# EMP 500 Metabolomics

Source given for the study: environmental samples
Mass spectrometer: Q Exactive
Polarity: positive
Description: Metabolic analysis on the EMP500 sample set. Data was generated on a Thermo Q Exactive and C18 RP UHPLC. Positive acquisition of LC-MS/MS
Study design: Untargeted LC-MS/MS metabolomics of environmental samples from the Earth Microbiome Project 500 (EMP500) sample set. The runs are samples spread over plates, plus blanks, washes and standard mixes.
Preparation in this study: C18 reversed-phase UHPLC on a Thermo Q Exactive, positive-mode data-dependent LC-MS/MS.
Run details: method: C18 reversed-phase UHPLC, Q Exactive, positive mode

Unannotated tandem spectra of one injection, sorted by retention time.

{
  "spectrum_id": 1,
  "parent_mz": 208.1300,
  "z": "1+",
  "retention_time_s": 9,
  "peakList": [[80.9480, 56], [84.9600, 999], [102.9704, 219], [125.9865, 142], [143.9970, 489], [149.0601, 326], [149.9402, 50], [184.9095, 130], [184.9700, 144], [203.9391, 154], [208.1335, 283]]
}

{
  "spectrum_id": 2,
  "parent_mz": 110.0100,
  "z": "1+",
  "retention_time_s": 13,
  "peakList": [[68.9825, 403], [82.0140, 248], [86.9928, 749], [87.9935, 47], [100.0244, 699], [101.0251, 45], [105.0033, 999], [106.0040, 66]]
}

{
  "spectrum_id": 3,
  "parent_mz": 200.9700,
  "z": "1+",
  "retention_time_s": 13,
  "peakList": [[68.9825, 41], [82.0141, 48], [86.9928, 85], [100.0245, 175], [101.0252, 45], [102.0221, 73], [105.0034, 118], [110.0088, 138], [112.0063, 58], [118.0351, 49], [128.0195, 999], [129.0205, 272], [130.0169, 389], [134.9990, 47], [146.0300, 140], [147.0313, 42], [148.0275, 60], [162.9940, 69], [174.9762, 84], [176.9805, 85], [177.9792, 80], [185.9857, 443], [186.9846, 389], [190.9890, 299], [197.9920, 69], [200.9730, 90]]
}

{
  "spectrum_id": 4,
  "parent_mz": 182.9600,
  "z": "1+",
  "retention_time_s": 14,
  "peakList": [[58.9539, 78], [86.0966, 102], [99.9800, 88], [117.9907, 999], [118.9916, 221], [119.9879, 309], [125.0001, 56], [130.9975, 92], [136.0013, 816], [137.0022, 182], [137.9985, 259], [140.0030, 425], [141.0065, 96], [149.0084, 878], [159.0173, 87]]
}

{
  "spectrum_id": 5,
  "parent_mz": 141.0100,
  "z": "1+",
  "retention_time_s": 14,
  "peakList": [[58.9539, 138], [74.0968, 999], [75.1002, 56], [80.9481, 120], [82.9451, 103], [114.0890, 48], [117.9906, 372], [136.0012, 300]]
}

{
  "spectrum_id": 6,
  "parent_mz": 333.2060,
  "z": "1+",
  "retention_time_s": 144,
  "peakList": [[67.0546, 435], [69.0703, 358], [70.0655, 911], [72.0811, 556], [79.0545, 544], [81.0701, 731], [84.0810, 640], [86.0966, 930], [91.0543, 760], [93.0700, 860], [95.0493, 337], [95.0856, 907], [105.0700, 929], [107.0493, 395], [107.0856, 559], [109.0649, 415], [117.0699, 589], [119.0857, 846], [123.0804, 358], [129.0701, 512], [129.1023, 492], [131.0857, 655], [133.1012, 582], [135.0805, 376], [143.0857, 462], [145.1014, 761], [147.0806, 399], [147.1170, 373], [157.1015, 553], [159.1171, 389], [161.0962, 704], [169.1014, 445], [189.1274, 433], [297.1842, 568], [315.1949, 506], [333.2063, 999]]
}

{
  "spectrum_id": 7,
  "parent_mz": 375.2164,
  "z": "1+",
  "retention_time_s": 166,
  "peakList": [[67.0546, 595], [69.0702, 477], [70.0654, 399], [72.0811, 702], [79.0544, 767], [81.0701, 762], [84.0809, 559], [85.0286, 370], [86.0965, 626], [91.0543, 828], [93.0700, 999], [95.0492, 509], [95.0856, 580], [97.0649, 500], [105.0700, 972], [107.0493, 575], [107.0856, 618], [109.0649, 751], [117.0700, 717], [119.0856, 705], [121.0649, 432], [121.1012, 362], [129.0700, 461], [129.1024, 435], [131.0857, 606], [133.0649, 376], [133.1012, 475], [135.0805, 832], [136.0620, 571], [143.0858, 389], [145.1011, 567], [147.0806, 515], [149.0963, 501], [161.0962, 441], [246.9616, 728], [375.2169, 370]]
}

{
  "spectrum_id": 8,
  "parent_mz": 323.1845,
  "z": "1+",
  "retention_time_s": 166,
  "peakList": [[55.0548, 381], [67.0546, 702], [69.0702, 418], [79.0545, 632], [81.0701, 999], [83.0494, 416], [91.0543, 628], [93.0700, 876], [95.0492, 448], [95.0856, 599], [101.0598, 488], [105.0700, 700], [107.0492, 348], [107.0857, 479], [109.0649, 488], [111.0442, 537], [111.0806, 373], [117.0700, 541], [119.0856, 489], [121.0649, 429], [123.0804, 369], [129.0699, 369], [131.0857, 567], [133.1013, 415], [135.0805, 600], [139.0754, 498], [143.0854, 446], [145.1013, 341], [147.0813, 403], [149.0965, 370], [157.1015, 404], [161.0963, 783], [169.1009, 355], [269.1535, 357], [287.1628, 824], [305.1716, 487]]
}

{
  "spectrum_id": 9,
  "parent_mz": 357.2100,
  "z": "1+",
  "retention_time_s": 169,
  "peakList": [[67.0546, 559], [79.0545, 754], [81.0701, 761], [84.0809, 335], [85.0286, 347], [86.0965, 375], [91.0543, 816], [93.0700, 948], [95.0493, 460], [95.0856, 473], [105.0700, 923], [107.0491, 662], [107.0856, 420], [109.0649, 914], [117.0699, 772], [119.0855, 653], [121.0648, 416], [129.0700, 603], [131.0856, 810], [133.0650, 342], [133.1013, 420], [135.0806, 517], [139.0755, 999], [143.0856, 570], [145.1013, 472], [147.0805, 525], [149.0963, 390], [155.0855, 403], [157.1014, 452], [159.1169, 406], [161.0963, 531], [169.1014, 461], [173.0963, 353], [183.1168, 417], [339.1960, 560], [357.2068, 594]]
}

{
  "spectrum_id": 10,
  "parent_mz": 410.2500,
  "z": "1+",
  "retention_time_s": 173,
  "peakList": [[57.0340, 367], [67.0546, 525], [70.0655, 509], [72.0811, 387], [79.0545, 728], [81.0338, 348], [81.0701, 882], [84.0810, 475], [85.0285, 360], [86.0966, 628], [91.0543, 889], [93.0700, 999], [95.0492, 522], [95.0856, 463], [97.0649, 362], [105.0701, 914], [107.0492, 501], [107.0857, 556], [109.0649, 768], [117.0700, 890], [119.0857, 597], [121.0649, 443], [129.0699, 539], [129.1024, 455], [131.0857, 888], [133.0648, 423], [133.1012, 433], [135.0806, 594], [143.0858, 622], [145.1012, 510], [147.0804, 455], [149.0962, 429], [157.1013, 416], [161.0964, 392], [169.1014, 376], [316.2271, 356]]
}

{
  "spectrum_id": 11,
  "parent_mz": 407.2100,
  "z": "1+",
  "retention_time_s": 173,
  "peakList": [[67.0546, 519], [69.0702, 518], [70.0655, 946], [72.0812, 483], [79.0544, 783], [81.0336, 433], [81.0702, 852], [83.0493, 379], [84.0809, 569], [85.0286, 563], [86.0966, 899], [91.0544, 631], [93.0701, 895], [95.0492, 608], [95.0858, 464], [105.0700, 999], [107.0492, 798], [107.0856, 511], [109.0649, 958], [113.0597, 441], [117.0700, 630], [119.0857, 564], [121.0650, 394], [121.1012, 416], [129.1025, 534], [131.0856, 471], [133.0653, 368], [135.0808, 528], [143.0858, 439], [145.1015, 494], [147.0808, 423], [157.1016, 848], [161.0962, 390], [171.1171, 659], [199.1120, 488], [299.1280, 459]]
}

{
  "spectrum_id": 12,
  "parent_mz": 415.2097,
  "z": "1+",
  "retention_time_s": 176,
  "peakList": [[67.0546, 131], [69.0703, 99], [70.0655, 75], [79.0544, 149], [81.0337, 73], [81.0701, 154], [83.0493, 62], [84.0809, 98], [86.0966, 136], [91.0543, 150], [93.0700, 173], [95.0493, 91], [95.0856, 140], [97.0649, 71], [105.0700, 155], [107.0492, 112], [107.0856, 98], [109.0649, 131], [117.0700, 114], [119.0857, 125], [121.0650, 101], [129.0700, 77], [129.1023, 68], [131.0858, 98], [133.1012, 93], [135.0806, 64], [137.0599, 107], [143.0856, 70], [145.1013, 74], [147.0805, 80], [149.0962, 61], [151.0757, 69], [161.0959, 68], [327.1575, 68], [397.1985, 160], [415.2098, 999]]
}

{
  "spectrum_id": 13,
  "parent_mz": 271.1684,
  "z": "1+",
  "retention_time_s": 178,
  "peakList": [[67.0546, 160], [69.0703, 127], [79.0544, 150], [81.0337, 107], [81.0701, 190], [84.0810, 112], [91.0544, 197], [93.0700, 202], [95.0491, 102], [95.0856, 184], [105.0700, 215], [109.1014, 106], [117.0699, 181], [119.0856, 177], [129.0701, 243], [131.0857, 188], [133.1013, 124], [137.0966, 125], [141.0697, 115], [143.0857, 271], [145.1012, 169], [155.0854, 188], [157.1016, 266], [161.0960, 158], [169.1013, 304], [171.1169, 174], [173.0966, 134], [183.1171, 194], [197.0969, 117], [209.1329, 129], [211.1484, 200], [225.0439, 155], [225.1646, 182], [235.1499, 105], [253.1596, 299], [271.1691, 999]]
}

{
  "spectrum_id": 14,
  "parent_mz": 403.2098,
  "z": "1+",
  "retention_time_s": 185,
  "peakList": [[67.0546, 158], [69.0703, 97], [70.0654, 98], [79.0545, 172], [81.0337, 71], [81.0701, 214], [83.0493, 72], [84.0811, 82], [86.0965, 110], [91.0543, 132], [93.0700, 201], [95.0492, 114], [95.0856, 132], [97.0648, 100], [105.0700, 221], [107.0492, 125], [107.0855, 96], [109.0649, 213], [111.0443, 75], [111.0806, 76], [117.0698, 87], [119.0856, 117], [121.0648, 74], [121.1012, 76], [125.0599, 78], [129.0699, 78], [131.0856, 122], [135.0806, 72], [137.0598, 164], [139.0756, 116], [143.0854, 73], [144.0810, 86], [147.0804, 85], [149.0963, 95], [179.1432, 130], [403.2100, 999]]
}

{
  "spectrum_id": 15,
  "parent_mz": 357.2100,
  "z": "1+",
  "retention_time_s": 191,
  "peakList": [[57.0340, 364], [67.0546, 590], [71.0495, 537], [79.0545, 881], [81.0701, 759], [91.0543, 893], [93.0700, 899], [95.0492, 618], [95.0856, 531], [97.0649, 336], [105.0700, 852], [107.0492, 518], [107.0856, 598], [109.0649, 487], [113.0598, 999], [117.0700, 650], [119.0857, 648], [121.0649, 348], [121.1012, 524], [123.0805, 386], [129.0700, 553], [131.0857, 796], [133.1013, 679], [135.0805, 516], [143.0856, 469], [145.1013, 605], [147.0805, 425], [149.0963, 380], [153.0911, 348], [157.1014, 571], [159.1170, 364], [161.0963, 902], [169.1013, 422], [173.0964, 329], [175.1120, 553], [357.2053, 328]]
}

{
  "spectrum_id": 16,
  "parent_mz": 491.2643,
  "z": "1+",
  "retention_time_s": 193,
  "peakList": [[57.0340, 493], [61.0289, 442], [67.0546, 385], [69.0340, 388], [73.0288, 388], [79.0545, 565], [81.0338, 542], [81.0702, 593], [84.0809, 340], [85.0286, 614], [86.0966, 508], [91.0391, 362], [91.0544, 667], [93.0700, 663], [95.0856, 427], [97.0285, 481], [105.0701, 999], [107.0856, 360], [117.0700, 656], [119.0857, 522], [129.0548, 741], [129.0697, 467], [131.0857, 778], [133.1013, 474], [143.0856, 478], [145.1015, 498], [155.0705, 446], [157.1014, 493], [159.1172, 632], [169.1018, 354], [171.1170, 483], [213.1639, 374], [237.1637, 377], [255.1745, 439], [329.2110, 440], [491.2621, 685]]
}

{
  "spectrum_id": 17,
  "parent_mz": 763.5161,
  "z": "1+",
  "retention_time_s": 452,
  "peakList": [[59.0609, 374], [60.0449, 126], [101.0711, 999]]
}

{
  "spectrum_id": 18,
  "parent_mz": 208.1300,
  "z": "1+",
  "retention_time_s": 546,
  "peakList": [[58.0658, 55], [80.9481, 60], [84.9598, 999], [93.0701, 45], [102.9705, 169], [125.9868, 78], [143.9969, 357], [149.0599, 565], [150.0659, 45], [184.9096, 73], [184.9541, 57], [184.9700, 221], [203.9391, 66], [208.1326, 314]]
}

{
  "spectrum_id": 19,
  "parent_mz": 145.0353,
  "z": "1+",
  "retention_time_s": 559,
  "peakList": [[84.9599, 999], [85.0285, 72], [97.0076, 40], [99.0441, 101], [102.9703, 225], [120.9809, 97], [122.0193, 558]]
}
